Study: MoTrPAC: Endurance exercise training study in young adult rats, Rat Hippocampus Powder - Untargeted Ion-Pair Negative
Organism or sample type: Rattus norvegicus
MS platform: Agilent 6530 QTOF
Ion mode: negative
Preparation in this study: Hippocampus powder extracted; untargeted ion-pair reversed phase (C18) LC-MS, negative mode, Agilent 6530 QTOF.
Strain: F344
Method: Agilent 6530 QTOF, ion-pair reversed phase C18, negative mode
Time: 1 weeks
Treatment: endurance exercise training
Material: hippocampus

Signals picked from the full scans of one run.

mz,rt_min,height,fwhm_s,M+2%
1166.697,15.87,4.5e3,19,-
569.359,15.87,3.0e3,11,-
329.249,15.87,2.0e3,8,-
472.004,15.87,1.5e3,17,-
433.333,15.87,1.5e3,7,-
611.372,15.89,1.9e3,9,-
877.501,15.89,1.7e3,8,-
878.505,15.89,1.6e3,8,-
755.447,15.89,1.5e3,9,-
680.417,15.89,1.2e3,9,-
947.525,15.89,1.1e3,12,-
656.832,15.90,4.5e3,19,-
715.416,15.90,3.8e3,10,21
401.899,15.90,2.4e3,17,-
701.401,15.90,2.2e3,10,-
712.440,15.90,1.8e3,10,-
800.396,15.90,1.2e3,8,-
468.283,15.90,1.0e3,12,-
898.509,15.92,1.5e3,21,-
1191.745,15.92,1.1e3,6,-
1075.152,15.94,3.5e3,6,-
552.352,15.94,2.5e3,9,-
907.530,15.94,1.8e3,17,-
1194.722,15.94,1.4e3,5,-
437.268,15.94,1.2e3,11,-
1012.182,15.94,1.0e3,6,-
562.314,15.95,5.1e3,6,-
905.197,15.95,4.3e3,6,-
990.174,15.95,4.0e3,6,-
1150.696,15.95,3.2e3,6,24
562.356,15.95,2.7e3,9,-
1160.130,15.95,2.4e3,6,-
647.290,15.95,2.1e3,5,-
415.307,15.95,2.0e3,5,-
283.264,15.95,1.7e3,13,-
499.364,15.95,1.2e3,8,-
543.305,15.95,1.2e3,7,-
949.537,15.95,1.1e3,18,-
500.264,15.95,1.1e3,8,-
1106.670,15.97,4.2e3,6,-
1059.667,15.97,3.3e3,7,21
349.242,15.97,3.0e3,5,-
644.317,15.97,2.3e3,7,-
1103.694,15.97,2.2e3,7,-
961.625,15.97,1.5e3,6,-
312.172,15.97,1.3e3,40,-
1147.720,15.97,1.3e3,9,-
1062.643,15.99,4.8e3,7,31
1003.673,15.99,3.7e3,6,18
1089.657,15.99,1.8e3,10,-
789.445,15.99,1.8e3,8,-
574.332,15.99,1.4e3,9,-
886.564,15.99,1.1e3,9,-
752.332,16.00,2.2e3,11,-
749.358,16.00,2.1e3,11,-
508.340,16.00,1.8e3,11,-
746.386,16.00,1.7e3,5,-
1173.627,16.00,1.3e3,7,-
834.335,16.00,1.1e3,14,-
545.282,16.00,1.0e3,11,-
971.616,16.02,4.8e3,8,26
1180.194,16.02,4.6e3,13,21
1015.642,16.02,4.6e3,7,24
1193.692,16.02,3.2e3,8,38
1066.674,16.02,2.2e3,7,-
837.312,16.02,1.3e3,9,-
583.244,16.02,1.1e3,9,-
425.189,16.04,3.7e3,8,-
860.599,16.04,3.5e3,5,-
1022.647,16.04,3.4e3,7,23
863.574,16.04,3.0e3,6,27
437.145,16.04,2.2e3,8,-
945.576,16.04,1.5e3,6,-
506.327,16.04,1.5e3,11,-
1167.832,16.04,1.1e3,4,-
504.217,16.05,3.3e3,7,-
811.679,16.05,2.3e3,6,-
1123.808,16.05,2.2e3,5,-
305.249,16.05,2.0e3,14,-
976.646,16.05,1.8e3,8,-
586.531,16.05,1.6e3,6,-
586.220,16.05,1.6e3,7,-
1020.675,16.05,1.5e3,6,-
700.437,16.05,1.4e3,6,-
630.383,16.05,1.3e3,9,-
923.864,16.05,1.3e3,8,66
946.564,16.05,1.1e3,7,96
698.464,16.05,1.0e3,4,-
978.626,16.07,4.0e3,8,-
618.433,16.07,3.7e3,5,-
501.243,16.07,2.6e3,8,-
507.192,16.07,2.5e3,7,-
1079.783,16.07,1.5e3,7,-
589.195,16.07,1.4e3,7,-
697.462,16.07,1.1e3,6,-
590.348,16.07,1.1e3,10,-
510.165,16.07,1.0e3,10,-
839.539,16.09,4.6e3,8,-
934.596,16.09,4.3e3,7,23
932.621,16.09,2.9e3,7,-
842.512,16.09,2.7e3,7,35
1132.685,16.09,1.7e3,7,-
1035.755,16.09,1.5e3,6,-
1083.811,16.09,1.5e3,5,-
757.315,16.09,1.4e3,11,-
1176.714,16.09,1.2e3,7,-
1129.710,16.09,1.2e3,6,-
890.571,16.10,4.6e3,7,-
795.513,16.10,3.1e3,7,18
868.566,16.10,1.2e3,35,-
1097.224,16.10,1.1e3,6,-
696.346,16.10,1.0e3,10,-
608.393,16.12,3.5e3,10,-
1088.659,16.12,3.0e3,7,-
846.544,16.12,2.5e3,6,41
1085.684,16.12,1.4e3,7,-
589.388,16.12,1.3e3,24,-
1039.787,16.12,1.1e3,4,-
1044.635,16.13,3.3e3,8,-
1041.657,16.13,2.2e3,6,-
802.516,16.13,1.9e3,7,-
732.456,16.13,1.8e3,12,-
751.487,16.13,1.7e3,6,-
1092.692,16.13,1.3e3,5,-
798.489,16.13,1.1e3,9,-
537.489,16.15,4.9e3,6,-
799.542,16.15,4.8e3,8,30
1000.607,16.15,4.0e3,8,-
997.632,16.15,2.6e3,6,-
416.242,16.17,3.3e3,5,-
413.267,16.17,3.0e3,4,-
1001.651,16.17,2.2e3,6,-
669.459,16.17,1.9e3,8,-
1048.664,16.17,1.7e3,7,-
612.546,16.17,1.7e3,6,-
463.160,16.17,1.7e3,8,-
533.207,16.17,1.6e3,9,-
644.449,16.17,1.6e3,4,-
641.474,16.17,1.5e3,6,-
949.881,16.17,1.5e3,9,-
445.255,16.18,5.2e3,7,-
804.614,16.18,5.1e3,7,-
755.516,16.18,4.2e3,6,16
956.581,16.18,3.4e3,9,-
635.503,16.18,3.3e3,6,-
667.489,16.18,3.0e3,8,-
1004.638,16.18,2.8e3,7,19
953.604,16.18,2.5e3,8,-
611.545,16.18,1.8e3,8,-
527.259,16.18,1.5e3,8,-
807.620,16.18,1.0e3,14,-
909.578,16.20,3.3e3,6,20
912.555,16.20,3.1e3,7,-
670.464,16.20,2.8e3,7,-
451.204,16.20,2.5e3,9,-
530.232,16.20,2.3e3,7,-
711.489,16.20,1.8e3,7,-
889.725,16.20,1.0e3,9,-
960.610,16.22,3.7e3,7,-
865.558,16.22,3.4e3,8,-
957.631,16.22,2.8e3,7,-
908.533,16.22,1.2e3,37,-
913.606,16.23,3.5e3,7,-
916.584,16.23,3.0e3,7,-
1059.156,16.25,1.7e3,9,-
869.580,16.27,4.3e3,6,-
872.560,16.27,2.9e3,8,-
889.202,16.27,2.3e3,7,-
486.876,16.27,2.1e3,39,-
546.318,16.27,2.1e3,8,-
1144.134,16.27,1.3e3,9,-
828.527,16.27,1.3e3,9,-
549.292,16.28,4.9e3,7,-
634.269,16.28,4.0e3,7,-
719.248,16.28,3.6e3,7,-
825.559,16.28,2.8e3,6,28
974.179,16.28,2.2e3,7,-
868.550,16.28,1.6e3,6,-
953.041,16.28,1.3e3,42,-
435.287,16.28,1.2e3,5,-
804.224,16.30,2.7e3,8,-
781.533,16.30,1.8e3,10,-
782.537,16.30,1.4e3,11,-
316.921,16.33,1.8e3,28,-
405.268,16.35,1.9e3,7,-
737.504,16.35,1.6e3,6,-
629.452,16.35,1.1e3,5,-
490.332,16.35,1.1e3,7,-
444.316,16.37,1.8e3,8,-
492.320,16.37,1.8e3,17,-
569.357,16.37,1.2e3,9,-
866.575,16.37,1.2e3,21,-
810.494,16.37,1.1e3,15,-
656.831,16.38,4.5e3,44,-
571.854,16.38,4.0e3,40,-
401.899,16.38,2.9e3,28,-
1049.512,16.38,2.2e3,8,-
231.943,16.38,2.1e3,9,-
1050.015,16.38,1.3e3,9,-
889.522,16.40,2.0e3,16,-
1038.019,16.40,1.6e3,30,-
933.542,16.40,1.2e3,78,-
312.170,16.42,1.2e3,15,-
443.247,16.42,1.1e3,7,-
433.333,16.42,1.1e3,5,-
506.243,16.42,1.0e3,7,-
1122.995,16.43,1.6e3,32,-
913.583,16.43,1.3e3,12,-
468.286,16.43,1.1e3,10,-
467.287,16.45,1.4e3,8,-
914.583,16.45,1.4e3,11,-
886.556,16.47,1.5e3,14,-
826.493,16.47,1.2e3,36,-
831.523,16.48,1.2e3,20,-
580.345,16.48,1.2e3,5,-
1166.696,16.50,5.1e3,32,-
269.249,16.50,2.0e3,8,-
880.517,16.50,1.5e3,13,-
494.330,16.50,1.4e3,35,-
935.556,16.50,1.2e3,22,-
354.228,16.50,1.2e3,7,-
1115.501,16.52,3.4e3,10,-
861.505,16.52,2.1e3,9,-
1094.015,16.52,1.9e3,10,-
878.559,16.52,1.1e3,11,-
1136.502,16.52,1.1e3,11,-
882.514,16.53,1.3e3,22,-
870.562,16.53,1.1e3,18,-
1083.026,16.55,4.0e3,11,-
1157.988,16.55,1.9e3,8,-
465.317,16.57,1.2e3,15,-
748.484,16.58,1.3e3,11,-
527.309,16.58,1.1e3,9,-
812.508,16.60,1.2e3,50,-
459.330,16.62,1.6e3,8,-
879.507,16.63,1.0e3,7,-
544.281,16.65,2.6e3,55,-
561.362,16.65,1.1e3,11,-
112.986,16.67,1.3e3,9,-
768.522,16.67,1.3e3,34,-
850.531,16.67,1.2e3,33,-
880.528,16.68,1.5e3,10,-
572.313,16.68,1.4e3,9,-
402.297,16.72,1.3e3,10,-
417.322,16.73,4.1e3,6,-
888.565,16.73,1.4e3,37,-
892.541,16.73,1.2e3,29,-
1019.491,16.73,1.2e3,20,-
588.406,16.73,1.1e3,9,-
415.324,16.75,1.8e3,7,-
835.512,16.77,1.3e3,19,-
704.568,16.77,1.2e3,10,-
935.541,16.77,1.1e3,6,-
590.393,16.77,1.1e3,22,-
881.510,16.77,1.0e3,29,-
867.587,16.78,1.4e3,13,-
852.503,16.78,1.3e3,41,-
130.944,16.80,1.3e3,8,-
891.535,16.82,1.9e3,33,-
820.591,16.82,1.6e3,13,-
545.282,16.83,1.3e3,22,-
766.548,16.87,1.2e3,8,-
1083.024,16.88,2.1e3,12,-
816.573,16.88,1.1e3,14,-
1046.645,16.88,1.0e3,8,-
1094.015,16.88,1.0e3,12,-
762.568,16.90,1.5e3,13,-
846.548,16.90,1.2e3,27,-
861.626,16.90,1.2e3,12,-
484.277,16.90,1.1e3,12,-
928.539,16.90,1.1e3,18,-
704.577,16.90,1.1e3,7,-
544.422,16.92,1.7e3,6,-
788.542,16.92,1.1e3,13,-
667.430,16.92,1.1e3,13,-
1054.228,16.92,1.1e3,6,-
484.401,16.92,1.1e3,5,-
903.464,16.93,2.0e3,11,-
958.612,16.95,1.9e3,7,-
955.638,16.95,1.3e3,6,-
999.645,16.95,1.1e3,9,-
1018.012,16.97,3.2e3,9,-
879.519,16.98,1.1e3,10,-
697.487,16.98,1.1e3,6,-
529.274,17.00,5.2e3,9,-
425.277,17.00,3.4e3,10,35
431.227,17.00,2.4e3,10,-
611.276,17.00,1.8e3,11,-
359.296,17.00,1.8e3,7,-
1019.513,17.00,1.7e3,10,-
620.200,17.00,1.5e3,8,-
532.249,17.02,5.1e3,10,-
453.221,17.02,5.1e3,10,-
1011.860,17.02,4.3e3,15,47
895.771,17.02,4.0e3,7,20
1030.876,17.02,3.1e3,15,30
756.501,17.02,2.6e3,8,32
617.227,17.02,1.6e3,9,-
731.534,17.02,1.6e3,12,-
977.777,17.02,1.5e3,4,-
873.778,17.02,1.5e3,7,-
533.251,17.02,1.3e3,7,-
511.255,17.02,1.3e3,14,-
873.574,17.02,1.2e3,35,-
462.200,17.02,1.1e3,6,-
1064.827,17.02,1.1e3,8,-
467.172,17.02,1.0e3,6,-
613.560,17.03,4.6e3,9,20
649.527,17.03,4.2e3,8,-
535.223,17.03,4.0e3,7,-
652.503,17.03,2.7e3,7,-
465.177,17.03,2.6e3,8,-
734.505,17.03,2.1e3,10,-
538.197,17.03,1.5e3,9,-
1042.843,17.03,1.2e3,8,-
838.510,17.03,1.2e3,9,-
428.251,17.05,3.0e3,11,-
753.525,17.05,1.8e3,8,-
916.600,17.05,1.8e3,7,-
507.280,17.05,1.6e3,10,-
530.276,17.05,1.5e3,11,-
1069.600,17.05,1.4e3,7,-
959.625,17.05,1.2e3,12,-
846.538,17.05,1.2e3,7,-
726.622,17.05,1.1e3,9,-
841.481,17.05,1.0e3,6,-
1029.876,17.07,4.0e3,13,-
614.252,17.07,2.7e3,11,-
510.255,17.07,2.2e3,11,-
704.580,17.07,2.1e3,8,-
774.587,17.07,1.8e3,44,-
948.477,17.08,2.6e3,9,-
957.474,17.08,1.7e3,10,-
871.591,17.08,1.6e3,9,-
513.229,17.08,1.3e3,16,-
937.480,17.10,2.4e3,10,-
846.552,17.10,1.5e3,8,-
938.480,17.12,1.7e3,12,-
960.610,17.12,1.1e3,12,-
958.964,17.13,2.7e3,10,-
394.257,17.13,2.3e3,7,-
1106.537,17.13,1.7e3,13,-
977.911,17.13,1.3e3,6,-
615.538,17.13,1.2e3,4,-
915.533,17.13,1.0e3,7,-
564.345,17.15,4.5e3,7,-
956.637,17.15,2.6e3,42,-
1116.025,17.15,2.2e3,10,-
391.286,17.15,1.6e3,6,-
572.314,17.15,1.5e3,10,-
1115.013,17.15,1.4e3,8,-
857.562,17.15,1.4e3,11,-
813.596,17.15,1.3e3,20,-
1180.501,17.15,1.3e3,8,-
636.010,17.15,1.1e3,7,-
1105.036,17.17,4.0e3,8,-
705.581,17.18,1.7e3,17,-
900.592,17.18,1.7e3,37,-
878.558,17.18,1.6e3,37,-
1180.000,17.20,1.6e3,8,-
878.657,17.20,1.4e3,35,-
494.327,17.20,1.3e3,9,-
446.331,17.22,4.3e3,7,-
1158.999,17.22,4.1e3,9,-
1137.514,17.22,3.0e3,10,-
958.622,17.22,2.5e3,31,-
1118.516,17.22,1.5e3,8,-
1115.520,17.22,1.3e3,10,-
491.323,17.22,1.1e3,36,-
1076.029,17.23,2.8e3,18,-
802.615,17.23,2.1e3,35,-
1065.537,17.23,2.0e3,10,-
852.500,17.25,1.0e3,13,-
759.570,17.27,1.7e3,27,-
409.312,17.28,2.7e3,8,-
472.346,17.28,2.7e3,8,-
785.587,17.28,1.2e3,11,-
862.569,17.28,1.1e3,20,-
414.331,17.30,1.8e3,22,-
862.633,17.30,1.7e3,19,-
854.570,17.30,1.5e3,13,-
1097.542,17.30,1.4e3,12,-
778.504,17.30,1.3e3,17,-
725.630,17.30,1.2e3,19,-
561.356,17.32,1.3e3,9,-
763.562,17.32,1.3e3,10,-
879.516,17.32,1.1e3,6,-
1076.528,17.33,2.4e3,21,-
1077.036,17.33,1.5e3,14,-
836.626,17.33,1.2e3,13,-
796.553,17.35,2.8e3,18,-
742.650,17.35,2.5e3,43,-
887.578,17.35,2.0e3,44,-
946.574,17.35,1.2e3,13,-
837.626,17.35,1.1e3,20,-
1076.539,17.37,2.6e3,12,-
1045.503,17.37,2.5e3,19,-
915.587,17.37,1.4e3,17,-
898.620,17.37,1.3e3,6,-
748.605,17.37,1.3e3,15,-
